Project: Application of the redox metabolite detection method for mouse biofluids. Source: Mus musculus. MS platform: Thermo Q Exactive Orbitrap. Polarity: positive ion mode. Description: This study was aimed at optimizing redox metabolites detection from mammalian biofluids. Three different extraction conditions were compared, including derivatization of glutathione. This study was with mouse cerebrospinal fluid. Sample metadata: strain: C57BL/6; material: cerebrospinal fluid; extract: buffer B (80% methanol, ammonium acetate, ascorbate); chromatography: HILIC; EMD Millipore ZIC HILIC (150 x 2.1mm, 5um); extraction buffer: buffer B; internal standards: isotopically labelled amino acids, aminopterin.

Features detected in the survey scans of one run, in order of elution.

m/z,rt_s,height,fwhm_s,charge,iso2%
709.071,480,4.0e4,19,-,-
340.047,480,3.9e4,18,-,-
174.071,480,3.5e4,13,-,-
332.064,480,3.3e4,16,-,-
193.046,480,3.1e4,12,-,-
214.071,480,3.0e4,35,-,-
78.036,480,3.0e4,9,-,-
204.009,480,2.6e4,18,-,-
527.435,480,2.6e4,29,-,-
74.060,480,2.5e4,47,-,-
759.220,480,2.5e4,39,-,-
196.045,480,2.4e4,15,-,-
169.086,480,2.4e4,12,-,-
167.053,480,2.3e4,7,-,-
334.337,480,2.3e4,24,-,-
279.118,482,8.7e4,16,-,-
210.023,482,7.4e4,19,-,-
715.063,482,6.7e4,19,-,-
232.081,482,5.3e4,18,-,-
325.128,482,5.3e4,18,-,-
171.070,482,4.5e4,13,-,-
535.264,482,3.7e4,262,-,-
205.137,482,3.0e4,13,-,-
276.056,482,2.9e4,15,-,-
107.065,482,2.9e4,9,-,-
160.120,482,2.7e4,27,-,-
131.118,482,2.7e4,96,-,-
144.102,482,2.6e4,35,-,-
115.075,482,2.6e4,47,-,-
361.221,482,2.4e4,33,-,-
181.122,482,2.4e4,65,-,-
300.201,482,2.4e4,12,-,-
214.253,482,2.4e4,12,-,-
496.420,482,2.3e4,15,-,-
217.107,482,2.2e4,6,-,-
302.052,483,9.0e4,15,-,-
324.034,483,6.1e4,16,-,-
319.022,483,5.9e4,10,-,-
338.049,483,5.7e4,19,-,-
355.001,483,5.6e4,25,-,-
216.031,483,5.3e4,16,-,-
281.067,483,4.9e4,15,-,-
633.070,483,4.2e4,25,-,-
446.053,483,4.1e4,21,-,-
336.053,483,3.4e4,15,-,-
263.000,485,9.6e4,25,-,-
216.018,485,9.1e4,30,-,-
336.077,485,8.0e4,21,-,-
162.998,485,6.5e4,30,-,-
258.044,485,5.7e4,25,-,-
257.044,485,5.4e4,28,-,-
469.047,485,5.3e4,21,-,-
447.065,485,5.1e4,19,-,-
359.001,485,4.4e4,15,-,-
193.002,485,3.6e4,50,-,-
212.164,485,2.7e4,30,-,-
461.055,485,2.5e4,12,-,-
122.060,485,2.2e4,23,-,-
297.039,486,7.8e4,18,-,-
200.040,486,4.4e4,38,-,-
337.019,486,3.7e4,10,-,-
185.117,486,3.7e4,87,-,-
180.110,486,3.2e4,24,-,-
235.030,486,2.8e4,21,-,-
223.063,486,2.7e4,44,-,-
183.101,486,2.6e4,9,-,-
118.068,486,2.5e4,98,-,-
200.201,486,1.8e4,13,-,-
314.053,488,5.9e4,12,-,-
299.097,488,5.0e4,15,-,-
211.180,488,4.1e4,62,-,-
476.054,488,3.6e4,25,-,-
752.513,488,3.4e4,81,-,-
236.113,488,3.0e4,78,-,-
489.361,488,2.7e4,30,-,-
128.071,488,2.3e4,27,-,-
112.076,488,2.3e4,21,-,-
876.798,488,2.3e4,27,-,-
303.036,488,2.2e4,9,-,-
197.090,488,2.2e4,10,-,-
138.091,488,2.1e4,9,-,-
259.092,489,8.7e4,16,-,-
168.077,489,5.5e4,21,-,-
203.139,489,5.3e4,12,-,-
649.048,489,4.9e4,24,-,-
156.102,489,2.5e4,19,-,-
314.980,489,2.2e4,12,-,-
187.096,489,1.7e4,12,-,-
241.067,491,4.6e4,24,-,-
238.055,491,3.0e4,12,-,-
251.070,491,2.5e4,10,-,-
395.016,491,2.5e4,13,-,-
203.015,491,2.4e4,12,-,-
196.105,491,1.8e4,14,-,-
196.982,492,8.4e4,30,-,-
177.088,492,5.3e4,14,-,-
331.077,492,3.0e4,14,-,-
174.998,492,2.6e4,18,-,-
396.985,494,5.4e4,21,-,-
174.992,494,4.7e4,59,-,-
443.001,494,4.6e4,25,-,-
147.040,495,3.3e4,14,-,-
273.976,495,2.8e4,17,-,-
183.102,495,2.7e4,39,-,-
293.174,495,1.7e4,14,-,-
496.420,497,1.9e4,11,-,-
287.221,498,4.0e4,208,-,-
293.063,498,2.5e4,11,-,-
156.991,498,2.5e4,11,-,-
240.964,498,2.2e4,9,-,-
180.044,498,1.8e4,12,-,-
577.413,500,3.4e4,38,-,-
477.397,500,3.3e4,33,-,-
452.394,500,3.2e4,38,-,-
185.159,500,2.8e4,15,-,-
127.050,500,2.8e4,45,-,-
280.104,500,2.8e4,56,-,-
142.086,500,2.7e4,23,-,-
334.338,500,2.6e4,17,-,-
300.165,500,2.6e4,14,-,-
185.154,500,2.5e4,36,-,-
88.112,500,2.3e4,21,-,-
166.064,500,2.3e4,26,-,-
189.148,500,2.3e4,23,-,-
154.050,500,2.2e4,14,-,-
760.218,500,1.9e4,15,-,-
240.078,501,8.0e4,11,-,-
143.081,501,7.2e4,8,-,-
238.967,501,6.8e4,26,-,-
488.300,501,6.1e4,21,-,-
127.087,501,5.4e4,14,-,-
374.062,501,4.2e4,18,-,-
170.093,501,3.4e4,20,-,-
170.118,501,3.2e4,30,-,-
400.305,501,3.2e4,38,-,-
142.134,501,3.1e4,30,-,-
221.042,501,3.1e4,15,-,-
600.467,501,3.1e4,9,-,-
493.408,501,2.9e4,38,-,-
252.123,501,2.7e4,50,-,-
139.119,501,2.6e4,35,-,-
280.162,501,2.6e4,29,-,-
471.105,501,2.4e4,23,-,-
270.315,501,2.4e4,17,-,-
355.116,501,2.3e4,17,-,-
166.086,501,2.3e4,12,-,-
256.010,501,2.2e4,11,-,-
183.138,501,2.1e4,17,-,-
300.201,501,2.1e4,18,-,-
191.128,501,1.8e4,17,-,-
262.128,503,6.3e4,12,-,-
340.267,503,3.7e4,24,-,-
212.055,503,3.3e4,15,-,-
270.217,503,3.0e4,15,-,-
309.041,503,2.9e4,11,-,-
226.097,503,2.5e4,47,-,-
99.055,503,2.2e4,23,-,-
444.404,503,2.0e4,14,-,-
229.199,503,2.0e4,14,-,-
202.990,504,4.0e4,15,-,-
240.033,504,3.2e4,11,-,-
384.253,504,2.0e4,18,-,-
197.154,506,2.7e4,33,-,-
314.084,506,2.6e4,15,-,-
98.984,507,4.9e4,89,-,-
214.253,507,2.5e4,17,-,-
372.319,507,2.3e4,20,-,-
182.165,507,2.3e4,11,-,-
410.186,507,2.2e4,11,-,-
333.300,507,2.2e4,26,-,-
156.102,507,2.2e4,6,-,-
247.226,507,2.1e4,29,-,-
189.123,507,1.8e4,12,-,-
233.063,509,8.7e4,21,-,-
248.113,509,8.3e4,14,-,-
201.087,509,2.7e4,33,-,-
312.362,509,2.5e4,26,-,-
167.082,509,2.3e4,17,-,-
240.180,509,2.1e4,11,-,-
175.112,509,2.0e4,12,-,-
144.927,510,3.3e4,33,-,-
220.133,510,1.8e4,15,-,-
396.051,512,3.8e4,29,-,-
355.054,512,3.1e4,32,-,-
658.509,512,2.1e4,11,-,-
196.105,512,2.0e4,11,-,-
225.048,513,6.2e4,17,-,-
279.047,513,4.4e4,21,-,-
118.065,513,2.2e4,18,-,-
220.177,513,2.1e4,11,-,-
206.027,515,2.0e4,6,-,-
256.175,515,2.0e4,26,-,-
186.160,517,7.2e4,53,-,-
191.102,517,3.6e4,15,-,-
685.201,517,3.0e4,54,-,-
166.046,517,2.3e4,39,-,-
355.171,517,2.3e4,9,-,-
141.139,517,2.3e4,9,-,-
172.141,517,2.1e4,36,-,-
122.060,517,1.8e4,8,-,-
